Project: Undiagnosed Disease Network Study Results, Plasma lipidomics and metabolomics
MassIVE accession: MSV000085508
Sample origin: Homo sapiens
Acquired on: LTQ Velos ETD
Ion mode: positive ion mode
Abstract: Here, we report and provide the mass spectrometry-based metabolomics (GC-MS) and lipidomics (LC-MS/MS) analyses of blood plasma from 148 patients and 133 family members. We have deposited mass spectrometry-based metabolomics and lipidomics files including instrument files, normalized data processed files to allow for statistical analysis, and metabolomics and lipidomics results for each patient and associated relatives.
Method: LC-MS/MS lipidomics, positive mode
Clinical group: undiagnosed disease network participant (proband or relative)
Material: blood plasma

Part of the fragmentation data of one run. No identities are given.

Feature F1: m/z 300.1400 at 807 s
strong (>30%): 258.1217 282.1459 283.1229
medium (5-30%): 114.1169 152.0547 179.0704 212.1400 228.9758 237.1815 240.1142 254.2666 256.9841 264.1765 265.2318
weak (<5%): 118.9214 168.1559 195.2260 240.7323

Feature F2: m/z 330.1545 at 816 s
strong (>30%): 207.2031
medium (5-30%): 123.1301 145.0359 186.0363 187.0812 255.0025 258.2008 266.8233 270.3228 272.2775 301.7155 302.7887 311.2801 312.3188 313.2280
weak (<5%): 285.1064 288.2806 321.1467

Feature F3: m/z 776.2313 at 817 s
strong (>30%): 184.0732 281.0511 341.0174 355.0700
medium (5-30%): 149.0446 223.0637 225.0428 266.9990 285.0098 299.0616 359.0285 371.1021 429.0869
weak (<5%): 147.0648 185.0770 221.0849 344.9740 415.0377

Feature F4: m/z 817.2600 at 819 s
strong (>30%): 282.9414 535.3925 557.4862
medium (5-30%): 575.4203 798.6324 799.5334 800.5395
weak (<5%): 265.0461 429.1494 459.2614 547.3177 591.3290 609.3089 715.4965 727.7281 732.1714 757.2352 759.6477

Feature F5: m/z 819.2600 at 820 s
strong (>30%): 283.1284 284.3533 285.2042 536.4640 759.4955
medium (5-30%): 388.4445 400.3505 485.4072 535.3037 559.6066 600.1050 626.3980 664.4435 697.6922 703.0131 757.3565 801.3063 809.9263

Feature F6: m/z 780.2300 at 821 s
strong (>30%): 507.0891 744.9720
medium (5-30%): 281.0303 283.1140 299.0102 356.1489 357.1112 371.0786 373.0437 430.1935 431.1314 432.1522 447.0769 505.1473 506.3186 523.1356 743.2378 761.4841

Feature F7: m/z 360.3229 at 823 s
strong (>30%): 342.2319 360.3175
medium (5-30%): 122.9923 164.0562 235.1550 264.1975 283.2557 285.3082 297.2837 323.2111 323.9709 343.2713
weak (<5%): 93.1080 101.0829 188.1465 276.1660 299.1942 303.1915

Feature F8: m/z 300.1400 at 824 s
strong (>30%): 282.2731 283.1544
medium (5-30%): 132.9940 150.1134 151.0141 152.0413 160.0976 165.1346 189.1804 197.8405 210.0919 239.8345 256.0452 258.2682 265.2796 285.0383
weak (<5%): 224.1141 254.0858

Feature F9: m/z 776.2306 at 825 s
strong (>30%): 341.0170 355.0699
medium (5-30%): 149.0447 184.0733 221.0818 223.0634 225.0427 266.9991 281.0508 285.0096 299.0616 359.0285 371.1010 429.0892 439.2845
weak (<5%): 345.9914 415.0325 474.3626

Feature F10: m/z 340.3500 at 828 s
strong (>30%): 305.2619 323.2877
medium (5-30%): 304.3371 322.2862
weak (<5%): 97.1327 111.1196 112.1318 185.1988 213.1335 227.1983 228.1979 241.2328 242.1710 255.2591 256.2088 270.2468 284.2447 303.3112

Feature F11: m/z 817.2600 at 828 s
strong (>30%): 282.9332 535.4609
medium (5-30%): 184.0449 496.2163 497.3080 557.4229 575.3862 799.4559
weak (<5%): 264.9954 429.3421 478.1957 479.1780 536.7973 547.1642 645.5523 781.4561 798.4528 800.5801

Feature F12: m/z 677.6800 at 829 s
strong (>30%): 184.0091 338.3483 339.3540 340.3185
medium (5-30%): 185.0118 322.3615 659.6584
weak (<5%): 268.2084 303.3316 304.3501 321.3424 547.3607 589.5953 617.4243 619.5444 641.4480 661.6088
